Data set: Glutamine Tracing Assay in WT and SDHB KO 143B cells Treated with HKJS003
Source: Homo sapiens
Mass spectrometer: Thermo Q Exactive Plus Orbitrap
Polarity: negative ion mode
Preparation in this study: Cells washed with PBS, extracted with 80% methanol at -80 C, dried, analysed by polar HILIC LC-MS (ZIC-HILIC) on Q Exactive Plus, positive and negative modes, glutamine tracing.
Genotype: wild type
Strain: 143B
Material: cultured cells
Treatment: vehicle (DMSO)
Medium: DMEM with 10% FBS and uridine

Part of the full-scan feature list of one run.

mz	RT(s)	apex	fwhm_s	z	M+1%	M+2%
212.057	255	8.3e4	9	-	-	-
255.100	255	8.0e4	13	-	-	-
115.029	255	7.9e4	12	-	-	-
251.105	255	7.9e4	13	-	-	-
218.068	255	7.6e4	10	-	-	-
201.088	255	7.3e4	13	-	-	-
135.038	255	7.3e4	13	-	-	-
257.116	255	7.1e4	12	-	-	-
140.034	255	7.0e4	20	-	-	-
269.116	255	6.9e4	12	-	-	-
230.068	255	6.8e4	9	-	-	-
232.084	255	6.6e4	13	-	-	-
190.062	255	6.6e4	13	-	-	-
264.100	255	6.5e4	10	-	-	-
207.088	255	6.4e4	6	-	-	-
199.097	255	6.2e4	42	-	-	-
266.116	255	6.2e4	12	-	-	-
147.055	255	6.2e4	22	-	-	-
95.060	255	6.1e4	33	-	-	-
164.057	255	5.9e4	6	-	-	-
226.109	255	5.9e4	10	-	-	-
252.100	255	5.8e4	16	-	-	-
240.100	255	5.8e4	10	-	-	-
271.095	255	5.8e4	4	-	-	-
246.100	255	5.7e4	12	-	-	-
112.003	255	5.6e4	19	-	-	-
154.061	255	5.6e4	17	-	-	-
73.016	255	5.5e4	7	-	-	-
119.048	255	5.5e4	10	-	-	-
222.078	255	5.5e4	15	-	-	-
221.104	259	6.8e4	20	-	-	-
135.030	260	2.1e5	13	-	-	-
200.057	260	1.5e5	16	-	-	-
115.014	260	1.3e5	13	-	-	-
239.105	260	1.2e5	11	-	-	-
243.100	260	1.1e5	10	-	-	-
172.070	260	1.1e5	10	-	-	-
92.032	260	8.1e4	22	-	-	-
228.932	260	7.4e4	79	-	-	-
149.054	260	7.3e4	16	-	-	-
72.992	260	6.8e4	39	-	-	-
151.070	260	6.2e4	12	-	-	-
227.105	260	6.1e4	16	-	-	-
168.049	260	6.0e4	150	-	-	-
253.085	260	5.8e4	12	-	-	-
220.083	260	5.8e4	4	-	-	-
187.081	260	5.7e4	12	-	-	-
160.070	260	5.5e4	17	-	-	-
103.034	260	5.3e4	7	-	-	-
132.011	263	1.1e5	13	-	-	-
71.013	263	7.7e4	137	-	-	-
211.134	263	5.7e4	16	-	-	-
277.018	264	2.2e5	9	1	19	4
186.157	266	5.7e4	7	-	-	-
110.975	267	1.4e5	17	-	-	-
322.077	269	2.7e5	23	-	-	-
220.107	269	2.4e5	19	1	15	-
218.094	269	1.5e5	19	-	-	-
544.296	269	9.8e4	20	-	-	-
146.081	270	3.4e5	22	-	-	-
76.987	270	1.1e5	12	-	-	-
141.066	270	7.5e4	32	-	-	-
254.080	270	5.9e4	23	-	-	-
91.039	270	5.3e4	96	-	-	-
149.060	270	5.3e4	16	-	-	-
303.081	271	2.4e5	20	1	11	-
318.029	271	2.2e5	20	-	-	-
144.029	271	1.4e5	14	-	-	-
229.135	271	1.3e5	19	-	-	-
530.280	271	1.1e5	20	-	-	-
392.069	271	7.3e4	22	1	13	-
481.179	271	6.0e4	19	-	-	-
321.081	272	7.1e4	20	-	-	-
459.197	273	2.1e5	16	1	27	-
262.067	273	1.8e5	21	1	24	-
168.066	273	1.4e5	17	-	-	-
219.101	273	1.2e5	20	-	-	-
400.055	273	8.7e4	16	-	-	-
151.039	273	6.7e4	35	-	-	-
154.061	273	5.7e4	19	-	-	-
228.127	273	1.5e5	26	-	-	-
558.311	273	5.3e4	23	1	32	-
225.089	274	2.9e5	7	-	-	-
210.078	274	2.8e5	12	-	-	-
161.046	274	2.6e5	22	-	-	-
158.046	274	2.6e5	10	-	-	-
214.073	274	2.3e5	10	-	-	-
156.056	274	1.9e5	12	-	-	-
203.093	274	1.7e5	13	-	-	-
147.030	274	1.6e5	12	-	-	-
155.035	274	1.5e5	12	-	-	-
174.078	274	1.5e5	17	-	-	-
132.019	274	1.5e5	12	-	-	-
213.078	274	1.4e5	16	-	-	-
230.104	274	1.4e5	10	-	-	-
142.040	274	1.2e5	13	-	-	-
170.046	274	1.2e5	9	-	-	-
169.051	274	1.2e5	20	-	-	-
158.035	274	1.1e5	12	-	-	-
241.084	274	1.1e5	5	-	-	-
188.093	274	1.1e5	20	-	-	-
176.082	274	1.0e5	12	-	-	-
117.045	274	1.0e5	9	-	-	-
182.046	274	1.0e5	10	-	-	-
223.073	274	1.0e5	7	-	-	-
205.073	274	1.0e5	12	-	-	-
199.062	274	1.0e5	12	-	-	-
115.029	274	9.6e4	10	-	-	-
193.072	274	9.6e4	12	-	-	-
445.200	274	9.4e4	13	-	-	-
172.051	274	9.2e4	10	-	-	-
131.043	274	9.2e4	9	-	-	-
177.041	274	9.1e4	20	-	-	-
172.070	274	8.7e4	10	-	-	-
203.057	274	8.2e4	12	-	-	-
84.027	274	8.1e4	14	-	-	-
176.057	274	8.0e4	10	-	-	-
256.059	274	8.0e4	16	-	-	-
132.039	274	7.9e4	10	-	-	-
244.100	274	7.8e4	19	-	-	-
266.116	274	7.7e4	9	-	-	-
197.083	274	7.5e4	9	-	-	-
199.098	274	7.2e4	13	-	-	-
144.019	274	7.2e4	7	-	-	-
238.085	274	7.2e4	4	-	-	-
201.089	274	6.9e4	7	-	-	-
158.054	274	6.8e4	14	-	-	-
180.041	274	6.4e4	16	-	-	-
136.039	274	6.1e4	13	-	-	-
231.100	274	6.1e4	4	-	-	-
264.100	274	6.0e4	9	-	-	-
99.008	274	5.9e4	64	-	-	-
93.045	274	5.9e4	7	-	-	-
188.082	274	5.7e4	9	-	-	-
119.043	274	5.7e4	14	-	-	-
246.100	274	5.6e4	7	-	-	-
319.030	274	5.3e4	19	-	-	-
220.084	274	5.3e4	11	-	-	-
219.088	274	5.2e4	12	-	-	-
127.039	276	5.8e4	76	-	-	-
196.072	277	1.0e5	23	-	-	-
113.060	277	7.6e4	158	-	-	-
183.138	277	5.7e4	20	-	-	-
82.953	279	1.7e5	17	-	-	-
84.950	279	6.9e4	13	-	-	-
131.047	282	5.8e4	10	-	-	-
91.039	282	5.7e4	14	-	-	-
218.068	282	5.7e4	9	-	-	-
150.001	282	5.2e4	7	-	-	-
99.044	283	7.9e4	183	-	-	-
200.173	283	6.0e4	26	-	-	-
163.039	283	5.5e4	19	-	-	-
190.036	284	1.3e5	23	-	-	-
162.959	284	8.4e4	13	-	-	-
130.050	286	3.3e5	22	-	-	-
166.017	286	3.2e5	17	-	-	-
111.044	286	7.1e4	33	-	-	-
190.050	286	7.1e4	10	-	-	-
218.046	286	6.5e4	10	-	-	-
169.061	286	6.1e4	6	-	-	-
97.028	286	5.5e4	33	-	-	-
126.055	286	5.2e4	16	-	-	-
235.072	287	2.1e5	14	1	15	-
76.003	287	1.4e5	9	-	-	-
165.077	287	1.2e5	9	-	-	-
84.019	287	8.1e4	12	-	-	-
174.055	287	8.1e4	16	-	-	-
176.057	287	6.0e4	7	-	-	-
425.121	289	8.2e4	9	-	-	-
186.157	289	5.7e4	14	-	-	-
204.064	290	1.2e5	17	-	-	-
136.990	292	3.0e5	27	-	-	-
117.019	292	2.6e5	6	-	-	-
164.082	292	2.3e5	9	-	-	-
89.013	292	2.1e5	16	-	-	-
153.030	292	1.7e5	45	-	-	-
182.046	292	1.6e5	6	-	-	-
243.100	292	1.6e5	5	-	-	-
229.084	292	1.6e5	4	-	-	-
143.035	292	1.4e5	4	-	-	-
434.142	292	1.3e5	10	-	-	-
140.034	292	1.0e5	29	-	-	-
495.119	292	1.0e5	9	-	-	-
152.034	292	9.4e4	17	-	-	-
222.078	292	9.2e4	4	-	-	-
253.121	292	8.6e4	4	-	-	-
249.090	292	7.9e4	4	-	-	-
140.071	292	7.2e4	32	-	-	-
125.071	292	6.8e4	11	-	-	-
259.095	292	6.2e4	4	-	-	-
231.089	292	6.0e4	4	-	-	-
227.068	292	5.7e4	9	-	-	-
254.105	292	5.6e4	4	-	-	-
245.116	292	5.3e4	6	-	-	-
133.991	293	3.3e5	52	-	-	-
200.056	293	3.1e5	23	-	-	-
146.045	293	2.8e5	16	-	-	-
289.068	293	1.7e5	14	-	-	-
170.996	293	1.4e5	53	-	-	-
144.066	293	1.0e5	22	-	-	-
180.066	293	9.7e4	11	-	-	-
244.059	293	7.4e4	13	-	-	-
137.986	293	7.3e4	22	-	-	-
134.894	293	7.1e4	11	-	-	-
199.098	293	6.9e4	16	-	-	-
238.002	293	6.0e4	9	-	-	-
243.075	293	5.9e4	10	-	-	-
541.224	293	1.8e5	18	1	33	-
569.255	294	4.1e5	16	1	33	-
583.271	294	2.5e5	17	1	36	-
165.068	294	1.1e5	13	-	-	-
137.966	294	7.4e4	11	-	-	-
509.114	294	6.9e4	14	-	-	-
351.133	295	1.5e5	17	1	22	-
110.024	296	3.4e5	24	-	-	-
487.133	296	2.8e5	12	1	24	-
112.022	296	1.9e5	20	-	-	-
430.124	296	1.7e5	11	1	22	-
556.242	296	1.5e5	16	-	-	-
155.071	296	7.1e4	6	-	-	-
92.032	296	6.9e4	12	-	-	-
124.039	296	6.8e4	91	-	-	-
169.086	296	6.7e4	10	-	-	-
79.029	296	6.5e4	11	-	-	-
213.149	296	6.3e4	26	-	-	-
425.014	296	5.3e4	17	-	-	-
452.106	297	7.8e4	16	-	-	-
454.151	297	6.5e4	17	1	17	-
311.050	297	6.0e4	17	-	-	-
180.033	297	5.6e4	10	-	-	-
338.037	298	6.0e4	22	1	13	-
265.044	299	3.6e5	19	1	13	-
103.998	299	8.3e4	139	-	-	-
151.039	299	6.5e4	7	-	-	-
97.028	299	6.1e4	9	-	-	-
126.055	299	5.6e4	14	-	-	-
127.039	299	5.5e4	7	-	-	-
305.037	300	1.2e5	23	-	-	-
150.001	300	6.7e4	16	-	-	-
245.078	300	6.6e4	10	-	-	-
281.019	300	5.3e4	19	-	-	-
200.173	303	6.0e4	17	-	-	-
155.045	305	1.0e5	50	-	-	-
249.049	305	9.1e4	22	-	-	-
137.054	305	6.4e4	12	-	-	-
155.071	305	6.0e4	7	-	-	-
139.975	305	5.9e4	13	-	-	-
134.071	306	3.9e5	30	-	-	-
117.020	306	3.5e5	7	-	-	-
113.035	306	2.2e5	53	-	-	-
140.046	306	2.1e5	32	-	-	-
199.062	306	1.8e5	10	-	-	-
176.057	306	1.6e5	13	-	-	-
158.054	306	1.3e5	12	-	-	-
217.073	306	1.2e5	12	-	-	-
180.077	306	1.1e5	19	-	-	-
149.035	306	1.1e5	14	-	-	-
187.073	306	1.1e5	10	-	-	-
187.081	306	1.0e5	12	-	-	-
160.070	306	8.3e4	10	-	-	-
119.035	306	8.3e4	13	-	-	-
111.044	306	8.1e4	14	-	-	-
141.066	306	7.0e4	13	-	-	-
164.057	306	6.9e4	10	-	-	-
139.062	306	6.7e4	9	-	-	-
125.071	306	6.6e4	12	-	-	-
168.049	306	5.7e4	12	-	-	-
174.078	307	3.1e5	9	-	-	-
160.061	307	3.0e5	22	-	-	-
156.056	307	3.0e5	14	-	-	-
132.019	307	2.7e5	14	-	-	-
169.051	307	2.4e5	32	-	-	-
199.073	307	2.3e5	12	-	-	-
158.035	307	2.2e5	13	-	-	-
185.046	307	1.9e5	9	-	-	-
203.057	307	1.9e5	10	-	-	-
188.094	307	1.8e5	13	-	-	-
94.040	307	1.6e5	26	-	-	-
97.003	307	1.6e5	12	-	-	-
172.051	307	1.5e5	13	-	-	-
215.093	307	1.4e5	13	-	-	-
222.078	307	1.4e5	4	-	-	-
95.060	307	1.3e5	10	-	-	-
147.055	307	1.3e5	7	-	-	-
197.058	307	1.3e5	10	-	-	-
108.032	307	1.2e5	30	-	-	-
190.062	307	1.1e5	10	-	-	-
124.014	307	1.1e5	9	-	-	-
249.090	307	1.1e5	6	-	-	-
151.070	307	1.0e5	17	-	-	-
227.068	307	9.9e4	3	-	-	-
214.109	307	9.4e4	12	-	-	-
118.004	307	9.2e4	13	-	-	-
217.084	307	8.9e4	14	-	-	-
256.086	307	8.8e4	39	-	-	-
188.082	307	8.6e4	7	-	-	-
238.074	307	8.0e4	3	-	-	-
137.071	307	7.6e4	22	-	-	-
220.084	307	7.5e4	10	-	-	-
215.068	307	7.4e4	7	-	-	-
290.116	307	6.6e4	4	-	-	-
245.116	307	6.3e4	7	-	-	-
308.127	307	6.2e4	4	-	-	-
312.122	307	5.7e4	4	-	-	-
292.141	308	6.2e4	23	-	-	-
92.033	309	3.3e5	7	-	-	-
189.041	309	8.3e4	13	-	-	-
258.921	309	7.8e4	6	-	-	-
117.020	310	2.2e5	6	-	-	-
162.959	310	1.6e5	20	-	-	-
126.030	310	1.6e5	108	-	-	-
115.050	310	1.4e5	32	-	-	-
154.061	310	1.3e5	13	-	-	-
100.998	310	1.2e5	20	-	-	-
200.173	310	7.4e4	6	-	-	-
76.003	312	3.4e5	27	-	-	-
89.034	312	1.7e5	6	-	-	-
89.011	312	1.6e5	7	-	-	-
79.029	312	1.0e5	13	-	-	-
73.016	312	1.0e5	19	-	-	-
96.044	312	7.4e4	13	-	-	-
110.975	312	6.9e4	7	-	-	-
287.990	313	9.3e4	9	-	-	-
228.932	313	7.0e4	17	-	-	-
115.020	315	3.3e5	13	-	-	-
71.013	315	3.2e5	17	-	-	-
91.039	315	3.0e5	20	-	-	-
288.986	315	2.7e5	13	-	-	-
190.051	315	2.6e5	16	-	-	-
192.998	315	1.5e5	16	-	-	-
137.046	315	1.2e5	22	-	-	-
133.030	315	8.4e4	9	-	-	-
269.979	315	6.6e4	14	-	-	-
198.954	315	6.5e4	7	-	-	-
270.976	315	2.7e5	14	-	-	-
108.056	316	4.1e5	32	-	-	-
135.030	316	3.6e5	30	-	-	-
191.093	316	3.2e5	30	-	-	-
155.035	316	3.2e5	6	-	-	-
174.067	316	3.2e5	17	-	-	-
104.024	316	2.6e5	26	-	-	-
159.030	316	2.2e5	32	-	-	-
94.029	316	2.1e5	156	-	-	-
223.074	316	2.0e5	3	-	-	-
269.116	316	1.9e5	4	-	-	-
151.062	316	1.9e5	32	-	-	-
251.105	316	1.9e5	3	1	5	-
115.029	316	1.6e5	30	-	-	-
141.066	316	1.4e5	16	-	-	-
218.068	316	1.3e5	16	-	-	-
95.060	316	1.3e5	11	-	-	-
226.084	316	1.3e5	17	-	-	-
219.089	316	1.3e5	7	-	-	-
257.116	316	1.2e5	17	-	-	-
149.082	316	1.1e5	11	-	-	-
281.116	316	9.0e4	4	-	-	-
265.121	316	8.3e4	13	-	-	-
180.041	316	8.2e4	7	-	-	-
254.116	316	8.2e4	4	-	-	-
296.127	316	8.1e4	10	-	-	-
103.998	316	7.5e4	10	-	-	-
97.028	316	7.1e4	6	-	-	-
270.111	316	6.7e4	4	-	-	-
271.132	316	6.6e4	4	-	-	-
283.131	316	6.5e4	4	-	-	-
265.085	316	6.3e4	4	-	-	-
228.100	316	6.1e4	7	-	-	-
305.127	316	5.7e4	7	-	-	-
240.100	316	5.7e4	24	-	-	-
279.112	316	5.5e4	4	-	-	-
89.031	317	3.2e5	9	-	-	-
89.015	317	2.7e5	9	-	-	-
72.992	317	1.3e5	27	-	-	-
123.030	317	1.0e5	20	-	-	-
236.125	317	5.7e4	4	-	-	-
146.045	319	2.7e5	16	-	-	-
107.037	319	2.5e5	6	-	-	-
207.077	319	1.1e5	13	-	-	-
229.059	319	6.1e4	4	-	-	-
256.121	319	5.5e4	4	-	-	-
103.039	320	2.5e5	40	-	-	-
132.039	320	1.5e5	17	-	-	-
177.041	320	1.4e5	32	-	-	-
80.010	320	1.1e5	122	-	-	-
124.039	320	7.0e4	40	-	-	-
220.101	320	6.5e4	9	-	-	-
106.048	320	6.1e4	7	-	-	-
130.081	322	1.7e5	9	-	-	-
170.079	322	9.1e4	13	-	-	-
115.014	323	2.2e5	27	-	-	-
98.035	323	1.9e5	29	-	-	-
117.045	323	1.5e5	16	-	-	-
127.014	323	1.3e5	39	-	-	-
106.043	323	9.4e4	7	-	-	-
145.086	323	8.5e4	16	-	-	-
139.014	323	7.4e4	13	-	-	-
284.161	323	6.3e4	11	-	-	-
168.077	323	5.9e4	7	-	-	-
200.094	325	4.2e5	30	-	-	-
117.020	325	4.0e5	4	-	-	-
